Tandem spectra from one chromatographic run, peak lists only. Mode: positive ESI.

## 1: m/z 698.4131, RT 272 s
{85.097, 55}
{89.056, 42}
{133.083, 49}
{144.074, 74}
{177.108, 66}
{188.102, 58}
{219.119, 23}
{254.146, 44}
{311.204, 29}
{311.707, 23}
{333.212, 31}
{355.224, 37}
{399.177, 77}
{400.179, 22}
{407.209, 35}
{495.269, 35}
{674.390, 22}
{695.409, 28}
{696.074, 63}
{696.424, 194}
{696.753, 143}
{698.410, 999}

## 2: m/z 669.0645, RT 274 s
{87.040, 35}
{89.055, 116}
{124.079, 40}
{133.084, 160}
{144.075, 63}
{146.092, 34}
{155.099, 31}
{166.088, 72}
{177.111, 89}
{188.102, 72}
{199.126, 34}
{210.117, 66}
{221.137, 46}
{232.129, 30}
{254.144, 32}
{291.234, 37}
{362.127, 31}
{666.414, 34}
{666.717, 74}
{667.062, 118}
{667.403, 102}
{669.061, 999}

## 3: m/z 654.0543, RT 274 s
{85.096, 48}
{89.056, 123}
{133.083, 103}
{146.098, 41}
{163.074, 59}
{168.109, 46}
{177.109, 49}
{184.071, 72}
{210.113, 55}
{221.141, 41}
{232.126, 35}
{276.145, 41}
{291.233, 34}
{296.295, 274}
{314.305, 246}
{339.091, 35}
{365.134, 79}
{451.230, 58}
{651.421, 40}
{652.043, 79}
{652.407, 212}
{654.049, 999}

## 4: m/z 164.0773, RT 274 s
{105.030, 999}
{106.034, 106}
{164.077, 367}

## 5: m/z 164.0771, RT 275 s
{105.030, 999}
{106.033, 103}
{164.077, 352}

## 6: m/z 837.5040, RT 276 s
{89.055, 26}
{124.078, 11}
{131.068, 11}
{133.083, 53}
{165.090, 11}
{166.088, 12}
{175.096, 16}
{177.111, 43}
{188.103, 10}
{221.138, 23}
{243.153, 15}
{247.204, 16}
{265.164, 17}
{291.232, 28}
{451.231, 12}
{804.495, 20}
{804.992, 14}
{805.501, 10}
{834.490, 37}
{835.019, 155}
{835.520, 125}
{837.499, 999}

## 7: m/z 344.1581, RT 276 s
{105.030, 143}
{163.074, 999}
{164.077, 109}

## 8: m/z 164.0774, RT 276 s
{105.030, 999}
{106.034, 105}
{164.078, 351}

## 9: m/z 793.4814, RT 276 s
{89.056, 37}
{131.067, 14}
{133.084, 98}
{155.099, 15}
{165.090, 17}
{166.089, 17}
{175.095, 14}
{177.111, 62}
{199.123, 19}
{221.138, 30}
{243.153, 23}
{247.204, 27}
{265.165, 21}
{291.233, 36}
{451.226, 12}
{760.468, 16}
{760.961, 15}
{782.479, 15}
{790.463, 39}
{790.992, 146}
{791.494, 119}
{793.474, 999}

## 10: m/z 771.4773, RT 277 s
{87.039, 106}
{89.056, 200}
{121.063, 80}
{131.068, 99}
{133.083, 643}
{155.097, 130}
{165.091, 86}
{166.089, 92}
{175.095, 80}
{177.111, 376}
{199.125, 126}
{221.138, 287}
{243.152, 192}
{247.205, 125}
{265.164, 202}
{291.232, 309}
{292.237, 95}
{335.260, 107}
{760.967, 104}
{768.453, 318}
{768.978, 999}
{769.481, 743}

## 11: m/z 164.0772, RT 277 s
{105.030, 999}
{106.033, 134}
{164.077, 375}

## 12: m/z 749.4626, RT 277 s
{89.055, 466}
{124.078, 121}
{131.069, 91}
{133.083, 706}
{155.099, 165}
{165.089, 164}
{166.092, 120}
{168.106, 127}
{177.111, 659}
{199.124, 121}
{221.138, 313}
{232.126, 92}
{243.152, 190}
{247.206, 274}
{265.165, 139}
{291.232, 298}
{335.256, 143}
{716.451, 129}
{738.453, 109}
{746.438, 330}
{746.970, 999}
{747.471, 719}

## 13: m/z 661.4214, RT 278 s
{85.097, 156}
{87.039, 178}
{89.055, 547}
{121.062, 171}
{124.078, 159}
{133.084, 999}
{155.097, 413}
{165.089, 219}
{175.095, 112}
{177.111, 990}
{199.125, 241}
{221.139, 476}
{243.151, 292}
{247.205, 267}
{265.163, 223}
{291.232, 379}
{335.260, 107}
{365.136, 267}
{658.385, 264}
{658.917, 549}
{659.414, 377}
{659.919, 170}

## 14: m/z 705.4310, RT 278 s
{89.056, 42}
{133.084, 88}
{177.111, 62}
{199.125, 31}
{221.138, 39}
{243.153, 31}
{291.233, 35}
{365.137, 678}
{366.141, 127}
{702.412, 32}
{702.940, 111}
{703.446, 75}
{705.421, 999}

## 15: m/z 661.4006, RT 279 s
{85.097, 11}
{87.040, 15}
{89.055, 46}
{124.079, 14}
{127.146, 12}
{133.083, 76}
{155.097, 23}
{165.090, 18}
{175.095, 11}
{177.111, 71}
{199.125, 36}
{221.138, 44}
{243.151, 30}
{247.206, 19}
{265.165, 22}
{291.233, 30}
{650.405, 19}
{650.902, 12}
{658.387, 38}
{658.917, 109}
{659.418, 90}
{661.395, 999}

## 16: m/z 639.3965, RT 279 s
{87.040, 137}
{89.055, 534}
{121.062, 227}
{127.145, 133}
{133.084, 999}
{146.091, 164}
{155.098, 342}
{165.089, 205}
{175.096, 136}
{177.111, 892}
{199.125, 392}
{209.115, 135}
{221.138, 551}
{243.153, 295}
{247.205, 271}
{265.166, 251}
{291.232, 450}
{292.235, 135}
{628.387, 166}
{636.374, 378}
{636.901, 844}
{637.405, 805}

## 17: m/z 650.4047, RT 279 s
{89.055, 757}
{133.083, 999}
{144.075, 352}
{165.089, 255}
{166.088, 614}
{177.111, 728}
{188.102, 538}
{210.118, 282}
{221.138, 277}
{232.129, 431}
{247.205, 451}
{254.142, 381}
{276.157, 324}
{289.191, 248}
{291.232, 554}
{311.201, 331}
{333.216, 305}
{355.230, 237}
{407.206, 293}
{451.233, 371}
{647.372, 528}
{647.870, 305}

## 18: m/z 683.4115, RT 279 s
{87.041, 12}
{89.055, 40}
{121.061, 21}
{124.079, 15}
{131.067, 16}
{133.083, 66}
{144.074, 12}
{155.097, 13}
{177.111, 54}
{199.126, 12}
{221.138, 26}
{243.151, 21}
{247.206, 22}
{265.164, 13}
{291.231, 38}
{365.134, 13}
{451.228, 13}
{672.415, 19}
{680.397, 27}
{680.927, 121}
{681.429, 83}
{683.408, 999}

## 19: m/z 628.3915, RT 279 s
{85.097, 310}
{87.040, 154}
{89.055, 575}
{133.083, 999}
{144.076, 294}
{166.090, 369}
{177.112, 470}
{188.103, 414}
{210.116, 474}
{232.129, 289}
{247.205, 415}
{254.145, 333}
{291.233, 470}
{311.203, 284}
{333.216, 338}
{407.202, 303}
{451.228, 333}
{495.256, 226}
{565.322, 210}
{625.355, 355}
{625.862, 214}
{628.390, 335}

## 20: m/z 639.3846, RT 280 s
{89.055, 43}
{102.065, 9}
{121.062, 14}
{133.083, 67}
{155.097, 19}
{165.091, 13}
{177.111, 54}
{178.112, 8}
{199.124, 21}
{221.138, 21}
{232.131, 9}
{243.152, 13}
{247.206, 16}
{265.163, 11}
{291.232, 24}
{335.259, 8}
{628.389, 16}
{628.892, 11}
{636.374, 27}
{636.902, 52}
{637.405, 51}
{639.382, 999}

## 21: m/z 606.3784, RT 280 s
{89.055, 927}
{127.145, 301}
{133.083, 999}
{144.075, 541}
{166.090, 839}
{177.111, 901}
{188.102, 847}
{210.116, 683}
{221.139, 318}
{232.131, 462}
{247.206, 554}
{254.144, 514}
{289.190, 372}
{291.232, 600}
{311.201, 371}
{333.216, 391}
{407.205, 370}
{451.232, 526}
{495.256, 412}
{543.307, 299}
{603.344, 716}
{606.385, 592}

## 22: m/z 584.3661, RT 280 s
{85.096, 343}
{89.055, 745}
{127.147, 242}
{133.084, 999}
{144.075, 328}
{166.089, 650}
{177.111, 634}
{188.103, 306}
{210.117, 298}
{232.131, 373}
{247.206, 250}
{254.141, 308}
{291.232, 468}
{311.202, 259}
{333.217, 213}
{407.207, 305}
{451.230, 295}
{521.297, 203}
{581.334, 371}
{581.834, 210}
{582.334, 237}
{584.365, 275}

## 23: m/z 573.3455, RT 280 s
{85.096, 11}
{89.056, 45}
{121.062, 18}
{127.146, 11}
{133.083, 75}
{155.098, 22}
{165.090, 14}
{166.088, 11}
{177.111, 67}
{188.102, 12}
{199.125, 26}
{221.138, 40}
{243.152, 17}
{247.204, 17}
{265.165, 13}
{291.232, 31}
{499.281, 11}
{562.353, 17}
{570.334, 40}
{570.857, 42}
{571.363, 37}
{573.344, 999}

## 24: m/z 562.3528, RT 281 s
{85.097, 422}
{89.056, 820}
{133.084, 999}
{144.075, 412}
{163.073, 243}
{165.092, 307}
{166.089, 426}
{177.111, 522}
{188.103, 318}
{210.118, 528}
{232.130, 467}
{247.209, 544}
{254.146, 196}
{289.192, 179}
{291.233, 721}
{292.235, 180}
{311.204, 410}
{407.207, 351}
{451.233, 413}
{495.258, 335}
{559.322, 353}
{559.817, 198}

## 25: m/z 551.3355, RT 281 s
{85.098, 20}
{87.040, 15}
{89.055, 57}
{102.063, 12}
{121.062, 31}
{127.146, 13}
{133.084, 112}
{147.079, 14}
{155.099, 40}
{165.090, 31}
{177.111, 76}
{199.125, 24}
{209.114, 13}
{221.138, 39}
{232.129, 15}
{247.206, 32}
{291.233, 29}
{540.840, 14}
{548.323, 50}
{548.826, 29}
{549.351, 25}
{551.331, 999}

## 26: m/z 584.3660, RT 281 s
{85.097, 196}
{89.056, 838}
{121.062, 180}
{133.084, 999}
{144.075, 185}
{166.089, 277}
{177.112, 419}
{188.102, 203}
{210.119, 179}
{221.137, 225}
{232.131, 180}
{247.206, 198}
{289.191, 160}
{291.233, 294}
{311.201, 215}
{311.700, 144}
{333.217, 135}
{407.205, 127}
{451.231, 168}
{495.258, 243}
{521.294, 128}
{581.336, 245}

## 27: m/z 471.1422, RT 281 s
{85.097, 12}
{89.055, 15}
{127.144, 11}
{133.083, 28}
{149.058, 49}
{165.087, 6}
{175.095, 6}
{177.113, 25}
{203.110, 11}
{204.109, 7}
{210.118, 11}
{279.230, 6}
{327.126, 6}
{451.356, 7}
{452.369, 9}
{453.357, 7}
{468.296, 46}
{468.803, 35}
{469.164, 8}
{469.241, 6}
{469.344, 20}
{471.143, 999}

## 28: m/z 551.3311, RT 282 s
{85.096, 13}
{87.040, 14}
{89.056, 53}
{121.061, 27}
{124.077, 17}
{127.144, 12}
{133.083, 89}
{155.099, 28}
{165.090, 20}
{166.088, 13}
{177.112, 64}
{199.121, 17}
{221.138, 32}
{247.207, 29}
{265.168, 18}
{291.234, 20}
{540.838, 11}
{548.321, 43}
{548.382, 21}
{548.842, 32}
{549.347, 32}
{551.331, 999}

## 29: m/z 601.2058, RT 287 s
{85.096, 5}
{89.055, 6}
{133.084, 27}
{177.111, 10}
{221.139, 6}
{233.078, 42}
{365.138, 5}
{381.096, 61}
{382.097, 11}
{479.170, 16}
{480.171, 11}
{518.383, 6}
{583.436, 7}
{591.369, 7}
{597.397, 7}
{598.393, 14}
{599.363, 5}
{601.205, 999}

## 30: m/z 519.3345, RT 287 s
{517.372, 999}
{519.333, 476}

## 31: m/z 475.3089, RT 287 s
{133.083, 44}
{473.346, 999}
{475.307, 517}

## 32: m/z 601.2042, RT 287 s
{133.083, 14}
{177.112, 8}
{221.140, 7}
{233.078, 34}
{283.264, 8}
{381.094, 54}
{382.095, 7}
{479.170, 31}
{480.174, 6}
{598.389, 7}
{599.352, 10}
{601.204, 999}

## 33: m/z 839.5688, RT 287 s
{835.613, 21}
{836.613, 9}
{837.551, 26}
{839.569, 999}

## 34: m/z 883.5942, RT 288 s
{133.083, 5}
{879.635, 15}
{880.646, 9}
{881.578, 15}
{883.595, 999}

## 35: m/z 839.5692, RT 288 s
{835.616, 18}
{836.625, 15}
{837.553, 14}
{839.568, 999}

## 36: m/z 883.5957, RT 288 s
{879.646, 22}
{880.637, 14}
{881.582, 7}
{883.595, 999}

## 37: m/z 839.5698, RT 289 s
{133.085, 5}
{835.618, 21}
{836.624, 12}
{837.553, 8}
{839.569, 999}

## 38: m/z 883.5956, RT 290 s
{879.649, 24}
{880.648, 16}
{881.640, 6}
{883.593, 999}

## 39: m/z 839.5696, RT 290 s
{133.084, 7}
{835.616, 18}
{836.615, 13}
{837.538, 7}
{839.569, 999}

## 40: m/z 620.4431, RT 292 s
{540.007, 27}
{617.424, 18}
{620.443, 999}

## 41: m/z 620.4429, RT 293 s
{540.005, 29}
{620.443, 999}

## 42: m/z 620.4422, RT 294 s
{540.005, 18}
{620.443, 999}

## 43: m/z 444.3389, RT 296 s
{315.098, 32}
{389.170, 47}
{444.339, 999}

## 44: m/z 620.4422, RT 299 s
{540.004, 15}
{620.442, 999}

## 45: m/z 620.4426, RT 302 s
{540.007, 22}
{620.443, 999}

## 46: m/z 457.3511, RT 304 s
{161.130, 6}
{207.174, 30}
{208.180, 7}
{229.161, 11}
{233.153, 15}
{437.345, 15}
{438.345, 9}
{438.393, 5}
{455.353, 126}
{457.350, 999}

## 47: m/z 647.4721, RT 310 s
{147.098, 12}
{168.106, 12}
{175.142, 12}
{188.125, 12}
{211.107, 12}
{215.135, 15}
{295.221, 13}
{295.265, 12}
{320.231, 12}
{337.106, 88}
{338.109, 27}
{421.337, 12}
{439.364, 25}
{441.379, 22}
{459.381, 34}
{644.248, 12}
{644.413, 20}
{645.267, 17}
{645.325, 23}
{645.443, 71}
{645.945, 20}
{647.468, 999}

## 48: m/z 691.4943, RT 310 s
{89.055, 15}
{133.084, 34}
{142.093, 14}
{153.126, 14}
{155.101, 24}
{258.129, 17}
{261.218, 16}
{355.284, 19}
{365.138, 22}
{367.256, 17}
{458.331, 22}
{480.413, 16}
{492.407, 17}
{501.399, 19}
{510.409, 76}
{511.429, 22}
{512.433, 17}
{656.478, 14}
{688.466, 23}
{689.485, 43}
{689.742, 15}
{691.497, 999}

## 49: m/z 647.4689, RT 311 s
{147.110, 12}
{172.152, 12}
{261.110, 17}
{281.270, 14}
{327.151, 12}
{333.204, 12}
{337.103, 93}
{351.202, 22}
{407.282, 14}
{424.339, 13}
{439.360, 33}
{440.285, 16}
{458.375, 23}
{459.358, 12}
{480.267, 12}
{644.248, 23}
{644.397, 18}
{644.446, 31}
{645.255, 17}
{645.434, 87}
{645.508, 12}
{647.467, 999}

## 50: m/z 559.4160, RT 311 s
{93.029, 11}
{115.079, 9}
{160.122, 10}
{166.094, 10}
{221.134, 10}
{231.095, 12}
{261.145, 10}
{275.198, 10}
{379.335, 18}
{381.323, 9}
{399.355, 12}
{540.421, 16}
{555.380, 13}
{556.154, 11}
{556.338, 31}
{556.373, 25}
{556.413, 27}
{557.284, 28}
{557.347, 148}
{557.409, 46}
{557.472, 11}
{559.413, 999}

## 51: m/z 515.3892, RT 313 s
{149.057, 25}
{163.071, 15}
{168.097, 11}
{177.161, 11}
{189.162, 13}
{197.006, 18}
{209.055, 14}
{211.095, 16}
{255.101, 11}
{261.154, 12}
{383.214, 16}
{397.272, 29}
{401.343, 12}
{415.277, 12}
{439.303, 11}
{457.332, 12}
{478.377, 14}
{496.427, 12}
{512.410, 17}
{513.348, 206}
{513.411, 24}
{515.391, 999}

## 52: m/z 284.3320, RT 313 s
{81.065, 9}
{83.081, 10}
{93.067, 7}
{97.100, 9}
{109.097, 11}
{110.111, 8}
{111.114, 11}
{114.087, 11}
{123.114, 8}
{128.105, 14}
{135.115, 17}
{137.132, 13}
{156.140, 8}
{170.152, 7}
{237.223, 12}
{243.230, 21}
{247.245, 15}
{248.246, 20}
{265.255, 19}
{266.259, 14}
{282.280, 47}
{284.332, 999}

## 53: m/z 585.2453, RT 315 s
{129.090, 19}
{133.086, 22}
{134.089, 26}
{177.113, 34}
{221.141, 22}
{225.164, 18}
{249.172, 18}
{329.344, 18}
{365.134, 65}
{427.297, 31}
{455.345, 21}
{463.206, 83}
{526.389, 22}
{527.374, 21}
{552.438, 20}
{558.019, 48}
{564.396, 20}
{571.419, 18}
{582.421, 25}
{582.488, 22}
{583.411, 90}
{585.246, 999}

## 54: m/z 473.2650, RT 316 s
{179.063, 36}
{203.176, 44}
{315.100, 53}
{343.133, 44}
{389.173, 33}
{411.327, 92}
{417.195, 104}
{453.342, 41}
{471.233, 64}
{471.360, 826}
{473.266, 999}

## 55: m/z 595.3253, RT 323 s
{99.003, 325}
{133.085, 229}
{145.085, 221}
{149.064, 249}
{155.068, 459}
{173.077, 289}
{180.989, 900}
{198.998, 303}
{237.056, 331}
{253.048, 340}
{293.114, 218}
{353.064, 549}
{409.123, 566}
{412.365, 309}
{465.190, 498}
{466.198, 226}
{521.256, 311}
{539.271, 209}
{575.468, 269}
{592.384, 289}
{593.404, 575}
{595.323, 999}

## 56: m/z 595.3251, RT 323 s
{89.018, 112}
{99.003, 131}
{155.068, 219}
{173.079, 127}
{175.147, 137}
{180.990, 999}
{229.143, 164}
{237.051, 210}
{253.048, 120}
{293.119, 259}
{295.225, 104}
{349.184, 206}
{353.061, 108}
{409.124, 621}
{465.186, 492}
{466.191, 131}
{521.251, 264}
{539.260, 364}
{575.472, 115}
{593.437, 181}
{593.476, 245}
{595.319, 513}

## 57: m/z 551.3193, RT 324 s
{81.058, 7}
{129.016, 11}
{133.084, 20}
{175.019, 9}
{213.076, 11}
{215.132, 7}
{234.996, 12}
{269.141, 9}
{343.208, 8}
{347.207, 7}
{449.251, 18}
{450.261, 9}
{451.266, 16}
{477.241, 27}
{478.245, 7}
{495.253, 9}
{511.336, 8}
{548.362, 13}
{549.302, 59}
{549.372, 25}
{549.434, 10}
{551.320, 999}

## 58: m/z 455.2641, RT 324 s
{95.082, 185}
{167.144, 175}
{177.160, 192}
{191.183, 290}
{223.056, 175}
{241.159, 227}
{251.053, 769}
{251.168, 444}
{293.211, 287}
{325.248, 192}
{341.277, 178}
{353.199, 189}
{355.267, 182}
{419.375, 175}
{421.343, 213}
{435.321, 304}
{437.349, 555}
{437.407, 185}
{439.305, 234}
{439.361, 447}
{452.372, 374}
{453.343, 999}

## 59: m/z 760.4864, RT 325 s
{133.083, 51}
{155.105, 26}
{262.254, 26}
{272.155, 29}
{283.260, 55}
{377.213, 23}
{440.414, 25}
{563.475, 29}
{578.509, 24}
{697.500, 27}
{740.554, 40}
{749.514, 32}
{750.003, 32}
{756.502, 23}
{757.457, 47}
{757.551, 112}
{758.001, 98}
{758.330, 37}
{758.414, 134}
{758.507, 230}
{758.920, 91}
{760.486, 999}

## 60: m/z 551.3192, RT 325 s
{82.060, 18}
{101.056, 16}
{133.084, 24}
{149.060, 14}
{173.134, 13}
{177.113, 14}
{191.106, 16}
{211.132, 15}
{215.181, 16}
{236.165, 12}
{261.175, 14}
{275.160, 12}
{279.154, 13}
{305.243, 15}
{312.263, 12}
{477.240, 26}
{493.239, 24}
{494.245, 21}
{549.301, 138}
{549.377, 42}
{549.456, 18}
{551.320, 999}

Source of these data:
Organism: Homo sapiens
Instrument: maXis
Clinical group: healthy
Material: skin
Title: DrugMetabolism
MassIVE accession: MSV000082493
